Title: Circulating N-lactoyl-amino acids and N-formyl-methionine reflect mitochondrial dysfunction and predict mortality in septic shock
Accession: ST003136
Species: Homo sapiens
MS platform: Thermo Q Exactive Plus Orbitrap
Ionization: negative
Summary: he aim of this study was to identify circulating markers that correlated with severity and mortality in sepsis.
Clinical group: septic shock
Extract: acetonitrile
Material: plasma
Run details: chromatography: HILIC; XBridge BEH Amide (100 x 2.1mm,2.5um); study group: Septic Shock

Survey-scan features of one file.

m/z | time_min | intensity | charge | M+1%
83.037 | 1.93 | 5.6e4 | - | -
117.929 | 1.93 | 5.0e4 | - | -
183.066 | 1.93 | 4.2e4 | - | -
166.984 | 1.93 | 3.9e4 | - | -
94.995 | 1.93 | 3.6e4 | - | -
537.251 | 1.93 | 3.5e4 | - | -
162.020 | 1.93 | 2.9e4 | - | -
223.055 | 1.95 | 1.6e5 | - | -
221.039 | 1.95 | 1.1e5 | - | -
197.118 | 1.95 | 5.4e4 | - | -
253.069 | 1.95 | 5.0e4 | - | -
168.030 | 1.95 | 3.7e4 | - | -
434.291 | 1.95 | 3.5e4 | - | -
98.967 | 1.95 | 3.0e4 | - | -
129.997 | 1.95 | 3.0e4 | - | -
87.045 | 1.97 | 5.4e5 | - | -
116.929 | 1.97 | 3.7e5 | - | -
172.958 | 1.97 | 1.5e5 | - | -
283.076 | 1.97 | 1.1e5 | - | -
155.033 | 1.97 | 1.0e5 | - | -
160.040 | 1.97 | 8.4e4 | - | -
171.056 | 1.97 | 7.5e4 | - | -
96.970 | 1.97 | 6.4e4 | - | -
271.094 | 1.97 | 4.6e4 | - | -
219.024 | 1.97 | 3.5e4 | - | -
197.093 | 1.97 | 3.4e4 | - | -
175.025 | 1.97 | 3.1e4 | - | -
175.098 | 1.97 | 2.9e4 | - | -
196.994 | 1.97 | 2.9e4 | - | -
227.129 | 1.99 | 3.8e5 | 1 | 13
179.035 | 1.99 | 3.5e5 | 1 | 13
242.176 | 1.99 | 3.1e5 | 1 | 14
127.076 | 1.99 | 9.4e4 | - | -
188.072 | 1.99 | 6.8e4 | - | -
221.067 | 1.99 | 6.5e4 | - | -
153.056 | 1.99 | 6.4e4 | - | -
250.109 | 1.99 | 4.9e4 | - | -
182.032 | 1.99 | 4.5e4 | - | -
167.071 | 1.99 | 4.4e4 | - | -
187.098 | 1.99 | 3.8e4 | - | -
100.986 | 1.99 | 3.6e4 | - | -
172.999 | 1.99 | 3.4e4 | - | -
122.976 | 1.99 | 3.3e4 | - | -
156.005 | 1.99 | 2.9e4 | - | -
371.105 | 1.99 | 2.8e4 | - | -
125.036 | 2.01 | 1.0e5 | - | -
176.984 | 2.01 | 3.8e4 | - | -
237.034 | 2.01 | 3.2e4 | - | -
173.046 | 2.03 | 1.9e5 | - | -
147.045 | 2.03 | 1.5e5 | - | -
119.050 | 2.03 | 7.2e4 | - | -
159.103 | 2.05 | 7.9e5 | 1 | 9
151.040 | 2.05 | 6.7e5 | - | -
392.289 | 2.05 | 1.4e5 | - | -
412.985 | 2.05 | 9.0e4 | - | -
163.897 | 2.05 | 8.9e4 | - | -
165.894 | 2.05 | 8.8e4 | - | -
410.987 | 2.05 | 7.6e4 | - | -
80.914 | 2.05 | 7.2e4 | - | -
78.916 | 2.05 | 5.8e4 | - | -
452.310 | 2.05 | 4.6e4 | - | -
145.041 | 2.05 | 4.5e4 | - | -
285.708 | 2.05 | 4.5e4 | - | -
197.155 | 2.05 | 3.5e4 | - | -
885.550 | 2.07 | 1.5e5 | 1 | 56
233.067 | 2.07 | 1.4e5 | - | -
220.767 | 2.07 | 7.4e4 | - | -
242.970 | 2.07 | 4.3e4 | - | -
353.018 | 2.07 | 4.0e4 | - | -
250.766 | 2.07 | 3.9e4 | - | -
218.946 | 2.07 | 3.8e4 | - | -
233.155 | 2.07 | 3.6e4 | - | -
333.653 | 2.07 | 3.6e4 | - | -
163.051 | 2.07 | 3.3e4 | - | -
267.976 | 2.07 | 3.1e4 | - | -
240.972 | 2.07 | 3.0e4 | - | -
373.607 | 2.09 | 1.7e5 | - | -
167.852 | 2.09 | 9.6e4 | - | -
331.655 | 2.09 | 7.0e4 | - | -
254.970 | 2.09 | 6.9e4 | - | -
252.972 | 2.09 | 6.8e4 | - | -
268.930 | 2.09 | 6.6e4 | - | -
331.130 | 2.09 | 6.4e4 | - | -
329.658 | 2.09 | 5.7e4 | - | -
473.209 | 2.09 | 4.8e4 | - | -
371.609 | 2.09 | 4.6e4 | - | -
379.601 | 2.09 | 4.5e4 | - | -
176.905 | 2.09 | 4.4e4 | - | -
174.907 | 2.09 | 4.2e4 | - | -
266.918 | 2.09 | 3.6e4 | - | -
663.165 | 2.09 | 3.5e4 | - | -
216.948 | 2.09 | 3.4e4 | - | -
391.667 | 2.09 | 3.3e4 | - | -
351.020 | 2.09 | 2.8e4 | - | -
200.031 | 2.11 | 4.9e5 | - | -
294.689 | 2.11 | 1.3e5 | - | -
207.899 | 2.11 | 5.7e4 | - | -
485.045 | 2.11 | 5.3e4 | - | -
417.801 | 2.11 | 5.0e4 | - | -
245.764 | 2.11 | 4.4e4 | - | -
265.978 | 2.11 | 4.2e4 | - | -
96.021 | 2.11 | 3.8e4 | - | -
857.519 | 2.11 | 3.6e4 | - | -
419.798 | 2.11 | 3.6e4 | - | -
389.669 | 2.11 | 3.3e4 | - | -
160.843 | 2.13 | 5.9e5 | - | -
391.286 | 2.13 | 5.2e5 | - | -
218.896 | 2.13 | 3.4e5 | - | -
156.042 | 2.13 | 3.3e5 | - | -
162.841 | 2.13 | 3.0e5 | - | -
158.845 | 2.13 | 2.8e5 | - | -
189.004 | 2.13 | 2.6e5 | 1 | 9
337.004 | 2.13 | 2.5e5 | 1 | 14
198.799 | 2.13 | 2.0e5 | - | -
220.894 | 2.13 | 1.8e5 | - | -
177.870 | 2.13 | 1.7e5 | - | -
216.898 | 2.13 | 1.7e5 | - | -
179.844 | 2.13 | 1.6e5 | - | -
296.687 | 2.13 | 1.5e5 | - | -
181.842 | 2.13 | 1.4e5 | - | -
169.850 | 2.13 | 1.3e5 | - | -
205.901 | 2.13 | 1.3e5 | - | -
224.763 | 2.13 | 1.3e5 | - | -
200.797 | 2.13 | 1.3e5 | - | -
529.181 | 2.13 | 1.1e5 | 1 | 38
298.686 | 2.13 | 1.1e5 | - | -
356.876 | 2.13 | 9.7e4 | - | -
301.683 | 2.13 | 9.5e4 | - | -
270.928 | 2.13 | 7.0e4 | - | -
203.903 | 2.13 | 6.8e4 | - | -
415.054 | 2.13 | 6.1e4 | - | -
228.954 | 2.13 | 5.9e4 | - | -
575.255 | 2.13 | 5.7e4 | - | -
417.052 | 2.13 | 5.7e4 | - | -
226.956 | 2.13 | 5.4e4 | - | -
241.768 | 2.13 | 5.4e4 | - | -
411.056 | 2.13 | 5.1e4 | - | -
471.211 | 2.13 | 5.0e4 | - | -
264.921 | 2.13 | 4.9e4 | - | -
248.768 | 2.13 | 4.8e4 | - | -
162.920 | 2.13 | 4.6e4 | - | -
292.691 | 2.13 | 4.3e4 | - | -
171.848 | 2.13 | 4.3e4 | - | -
661.168 | 2.13 | 3.3e4 | - | -
360.872 | 2.13 | 3.2e4 | - | -
274.823 | 2.13 | 2.9e4 | - | -
344.017 | 2.13 | 2.9e4 | - | -
224.963 | 2.13 | 2.8e4 | - | -
115.004 | 2.15 | 5.4e5 | - | -
100.004 | 2.15 | 5.1e5 | - | -
576.250 | 2.15 | 1.7e5 | 1 | 26
127.040 | 2.15 | 1.2e5 | - | -
196.801 | 2.15 | 1.1e5 | - | -
243.765 | 2.15 | 9.8e4 | - | -
305.187 | 2.15 | 9.8e4 | - | -
358.874 | 2.15 | 9.8e4 | - | -
284.733 | 2.15 | 8.9e4 | - | -
179.868 | 2.15 | 8.7e4 | - | -
175.872 | 2.15 | 8.4e4 | - | -
176.850 | 2.15 | 7.4e4 | - | -
413.054 | 2.15 | 5.2e4 | - | -
487.043 | 2.15 | 4.7e4 | - | -
300.683 | 2.15 | 4.0e4 | - | -
861.550 | 2.15 | 3.9e4 | - | -
354.878 | 2.15 | 3.6e4 | - | -
179.930 | 2.15 | 3.5e4 | - | -
113.012 | 2.15 | 3.4e4 | - | -
181.928 | 2.15 | 3.4e4 | - | -
299.685 | 2.15 | 3.3e4 | - | -
282.735 | 2.15 | 3.3e4 | - | -
505.981 | 2.15 | 3.2e4 | - | -
233.932 | 2.15 | 3.1e4 | - | -
225.113 | 2.15 | 3.1e4 | - | -
444.052 | 2.15 | 3.0e4 | - | -
201.991 | 2.15 | 2.9e4 | - | -
415.803 | 2.15 | 2.9e4 | - | -
393.292 | 2.15 | 2.7e4 | - | -
375.605 | 2.17 | 2.5e5 | - | -
377.603 | 2.17 | 1.6e5 | - | -
286.731 | 2.17 | 8.7e4 | - | -
152.043 | 2.17 | 7.0e4 | - | -
303.937 | 2.17 | 6.7e4 | - | -
207.051 | 2.17 | 3.9e4 | - | -
300.707 | 2.17 | 3.4e4 | - | -
162.901 | 2.17 | 3.0e4 | - | -
602.284 | 2.17 | 2.8e4 | - | -
130.041 | 2.17 | 2.7e4 | - | -
256.628 | 2.17 | 2.7e4 | - | -
222.765 | 2.19 | 1.5e5 | - | -
300.200 | 2.19 | 4.2e4 | - | -
678.158 | 2.19 | 4.0e4 | - | -
600.268 | 2.19 | 3.0e4 | - | -
598.250 | 2.19 | 2.7e4 | - | -
72.993 | 2.21 | 7.7e5 | - | -
211.072 | 2.21 | 3.9e5 | - | -
574.252 | 2.21 | 1.8e5 | - | -
232.975 | 2.21 | 1.4e5 | - | -
230.977 | 2.21 | 1.3e5 | - | -
833.518 | 2.21 | 5.1e4 | - | -
257.078 | 2.21 | 4.3e4 | - | -
392.995 | 2.21 | 3.5e4 | - | -
104.026 | 2.21 | 3.4e4 | - | -
602.264 | 2.21 | 2.9e4 | - | -
140.986 | 2.21 | 2.8e4 | - | -
102.010 | 2.21 | 2.8e4 | - | -
526.217 | 2.21 | 2.7e4 | - | -
151.051 | 2.23 | 6.7e5 | 1 | 8
582.378 | 2.23 | 2.1e5 | 1 | 29
117.019 | 2.23 | 1.6e5 | - | -
80.915 | 2.23 | 1.1e5 | - | -
80.920 | 2.23 | 9.8e4 | - | -
388.982 | 2.23 | 5.7e4 | - | -
80.941 | 2.23 | 4.5e4 | - | -
390.997 | 2.23 | 3.5e4 | - | -
135.020 | 2.23 | 3.5e4 | - | -
604.281 | 2.23 | 3.2e4 | - | -
204.930 | 2.23 | 3.1e4 | - | -
303.681 | 2.25 | 1.1e5 | - | -
221.118 | 2.25 | 9.5e4 | - | -
301.940 | 2.25 | 7.6e4 | - | -
305.679 | 2.25 | 6.9e4 | - | -
103.029 | 2.25 | 5.1e4 | - | -
101.021 | 2.25 | 4.5e4 | - | -
255.967 | 2.25 | 4.0e4 | - | -
253.969 | 2.25 | 3.8e4 | - | -
73.017 | 2.25 | 3.5e4 | - | -
561.331 | 2.25 | 3.1e4 | - | -
568.362 | 2.25 | 2.8e4 | - | -
254.623 | 2.27 | 4.9e5 | - | -
111.020 | 2.27 | 3.6e5 | - | -
120.909 | 2.27 | 6.8e4 | - | -
118.911 | 2.27 | 6.2e4 | - | -
390.979 | 2.27 | 6.0e4 | - | -
565.362 | 2.27 | 4.6e4 | - | -
563.347 | 2.27 | 4.5e4 | - | -
316.019 | 2.27 | 4.4e4 | - | -
202.932 | 2.27 | 4.2e4 | - | -
117.071 | 2.27 | 4.2e4 | - | -
318.017 | 2.27 | 4.1e4 | - | -
226.761 | 2.27 | 3.0e4 | - | -
115.015 | 2.27 | 3.0e4 | - | -
297.952 | 2.29 | 9.2e4 | - | -
136.877 | 2.29 | 6.8e4 | - | -
138.875 | 2.29 | 6.8e4 | - | -
377.270 | 2.29 | 2.8e4 | - | -
124.040 | 2.31 | 1.6e5 | - | -
113.036 | 2.31 | 1.6e5 | - | -
295.954 | 2.31 | 1.1e5 | - | -
163.896 | 2.31 | 1.1e5 | - | -
91.056 | 2.31 | 9.4e4 | - | -
133.066 | 2.31 | 9.2e4 | - | -
165.894 | 2.31 | 9.1e4 | - | -
319.005 | 2.31 | 6.2e4 | - | -
136.892 | 2.31 | 6.0e4 | - | -
113.061 | 2.31 | 5.8e4 | - | -
321.003 | 2.31 | 5.4e4 | - | -
120.057 | 2.31 | 4.0e4 | - | -
524.278 | 2.33 | 3.1e5 | - | -
537.331 | 2.33 | 2.6e5 | 1 | 29
134.895 | 2.33 | 2.3e5 | - | -
135.045 | 2.33 | 1.6e5 | - | -
255.125 | 2.33 | 1.4e5 | - | -
426.055 | 2.33 | 1.1e5 | 1 | 26
578.246 | 2.33 | 1.0e5 | 1 | 46
113.019 | 2.33 | 8.9e4 | - | -
105.038 | 2.33 | 7.3e4 | - | -
596.358 | 2.33 | 5.9e4 | - | -
152.012 | 2.33 | 5.7e4 | - | -
199.134 | 2.33 | 5.2e4 | - | -
228.161 | 2.33 | 5.1e4 | - | -
510.253 | 2.33 | 4.5e4 | - | -
225.038 | 2.33 | 3.8e4 | - | -
222.013 | 2.33 | 3.1e4 | - | -
174.044 | 2.35 | 2.6e5 | - | -
578.347 | 2.35 | 2.2e5 | 1 | 31
183.027 | 2.35 | 1.3e5 | - | -
167.083 | 2.35 | 1.3e5 | - | -
106.044 | 2.35 | 1.0e5 | - | -
194.136 | 2.35 | 7.9e4 | - | -
173.036 | 2.35 | 6.3e4 | - | -
530.302 | 2.35 | 5.9e4 | - | -
239.079 | 2.35 | 5.7e4 | - | -
259.130 | 2.35 | 4.9e4 | - | -
526.294 | 2.35 | 4.3e4 | - | -
178.815 | 2.35 | 3.9e4 | - | -
285.009 | 2.35 | 3.8e4 | - | -
552.331 | 2.35 | 3.7e4 | - | -
409.237 | 2.35 | 3.3e4 | - | -
223.134 | 2.35 | 3.1e4 | - | -
135.895 | 2.35 | 2.8e4 | - | -
318.060 | 2.35 | 2.7e4 | - | -
389.100 | 2.37 | 6.3e5 | 1 | 21
556.326 | 2.37 | 1.6e5 | 1 | 27
199.109 | 2.37 | 1.2e5 | - | -
196.053 | 2.37 | 7.8e4 | - | -
173.046 | 2.37 | 6.9e4 | - | -
205.010 | 2.37 | 5.5e4 | - | -
172.143 | 2.37 | 3.4e4 | - | -
158.983 | 2.37 | 3.3e4 | - | -
143.021 | 2.37 | 3.1e4 | - | -
192.580 | 2.37 | 2.8e4 | - | -
129.019 | 2.40 | 3.3e5 | - | -
525.282 | 2.40 | 9.9e4 | - | -
275.056 | 2.40 | 4.8e4 | - | -
143.046 | 2.40 | 4.5e4 | - | -
540.331 | 2.40 | 4.5e4 | - | -
500.278 | 2.42 | 4.1e5 | 1 | 25
279.023 | 2.42 | 2.1e5 | - | -
480.310 | 2.42 | 1.7e5 | 1 | 27
93.010 | 2.42 | 1.5e5 | - | -
160.040 | 2.42 | 1.4e5 | - | -
252.005 | 2.42 | 9.6e4 | - | -
411.081 | 2.42 | 8.4e4 | - | -
193.954 | 2.42 | 7.4e4 | - | -
226.049 | 2.42 | 5.4e4 | - | -
230.023 | 2.42 | 4.6e4 | - | -
181.054 | 2.42 | 3.6e4 | - | -
502.295 | 2.42 | 3.1e4 | - | -
241.075 | 2.42 | 2.8e4 | - | -
216.028 | 2.44 | 3.8e5 | 1 | 12
171.139 | 2.44 | 2.3e5 | - | -
257.042 | 2.44 | 8.7e4 | - | -
146.966 | 2.44 | 5.5e4 | - | -
92.928 | 2.44 | 4.6e4 | - | -
232.002 | 2.44 | 4.4e4 | - | -
276.049 | 2.44 | 3.9e4 | - | -
254.002 | 2.44 | 3.7e4 | - | -
392.121 | 2.44 | 3.3e4 | - | -
94.925 | 2.44 | 3.2e4 | - | -
119.947 | 2.44 | 3.0e4 | - | -
116.929 | 2.46 | 7.7e5 | - | -
293.971 | 2.46 | 9.7e4 | - | -
195.042 | 2.46 | 9.0e4 | - | -
298.031 | 2.46 | 6.1e4 | - | -
374.255 | 2.46 | 3.2e4 | - | -
478.294 | 2.48 | 3.1e5 | 1 | 28
180.013 | 2.48 | 1.5e5 | - | -
309.055 | 2.48 | 1.2e5 | - | -
114.936 | 2.48 | 8.3e4 | - | -
422.121 | 2.48 | 4.4e4 | - | -
147.947 | 2.48 | 3.2e4 | - | -
96.970 | 2.50 | 2.3e5 | - | -
263.044 | 2.50 | 1.5e5 | - | -
195.043 | 2.50 | 1.3e5 | - | -
98.967 | 2.50 | 9.0e4 | - | -
534.251 | 2.50 | 8.3e4 | - | -
196.038 | 2.50 | 7.7e4 | - | -
94.038 | 2.50 | 4.8e4 | - | -
265.041 | 2.50 | 4.8e4 | - | -
143.916 | 2.50 | 3.2e4 | - | -
476.278 | 2.52 | 5.6e5 | 1 | 25
161.046 | 2.52 | 2.8e5 | - | -
169.123 | 2.52 | 2.0e5 | - | -
256.059 | 2.52 | 9.6e4 | - | -
156.955 | 2.52 | 6.6e4 | - | -
279.124 | 2.52 | 6.2e4 | - | -
159.010 | 2.52 | 4.4e4 | - | -
258.987 | 2.52 | 3.7e4 | - | -
85.005 | 2.54 | 9.3e5 | - | -
129.056 | 2.54 | 8.2e5 | 1 | 8
145.051 | 2.54 | 6.9e5 | 1 | 8
452.279 | 2.54 | 4.5e5 | 1 | 21
512.269 | 2.54 | 4.1e5 | 1 | 31
254.623 | 2.54 | 3.5e5 | 2 | 41
469.227 | 2.54 | 3.0e5 | 1 | 29
227.067 | 2.54 | 2.6e5 | - | -
127.999 | 2.54 | 2.5e5 | - | -
85.066 | 2.54 | 1.6e5 | - | -
254.961 | 2.54 | 1.4e5 | - | -
134.973 | 2.54 | 1.3e5 | - | -
141.019 | 2.54 | 1.3e5 | - | -
283.191 | 2.54 | 1.0e5 | - | -
224.056 | 2.54 | 1.0e5 | - | -
181.051 | 2.54 | 9.1e4 | - | -
287.089 | 2.54 | 7.9e4 | - | -
97.030 | 2.54 | 7.8e4 | - | -
220.945 | 2.54 | 7.8e4 | - | -
186.077 | 2.54 | 7.2e4 | - | -
280.029 | 2.54 | 7.2e4 | - | -
181.087 | 2.54 | 7.1e4 | - | -
180.067 | 2.54 | 6.7e4 | - | -
162.056 | 2.54 | 5.8e4 | - | -
185.046 | 2.54 | 5.8e4 | - | -
241.120 | 2.54 | 5.6e4 | - | -
139.040 | 2.54 | 4.7e4 | - | -
657.331 | 2.54 | 4.6e4 | - | -
221.067 | 2.54 | 4.4e4 | - | -
229.145 | 2.54 | 4.2e4 | - | -
311.223 | 2.54 | 4.1e4 | - | -
317.010 | 2.54 | 4.0e4 | - | -
126.056 | 2.54 | 3.4e4 | - | -
348.102 | 2.56 | 9.1e5 | 1 | 20
328.162 | 2.56 | 8.8e5 | 2 | 35
103.004 | 2.56 | 8.3e5 | - | -
165.042 | 2.56 | 8.0e5 | 1 | 7
209.046 | 2.56 | 7.7e5 | 1 | 11
207.060 | 2.56 | 6.8e5 | 1 | 17
103.015 | 2.56 | 6.4e5 | - | -
446.291 | 2.56 | 6.3e5 | 1 | 31
236.093 | 2.56 | 6.3e5 | 1 | 15
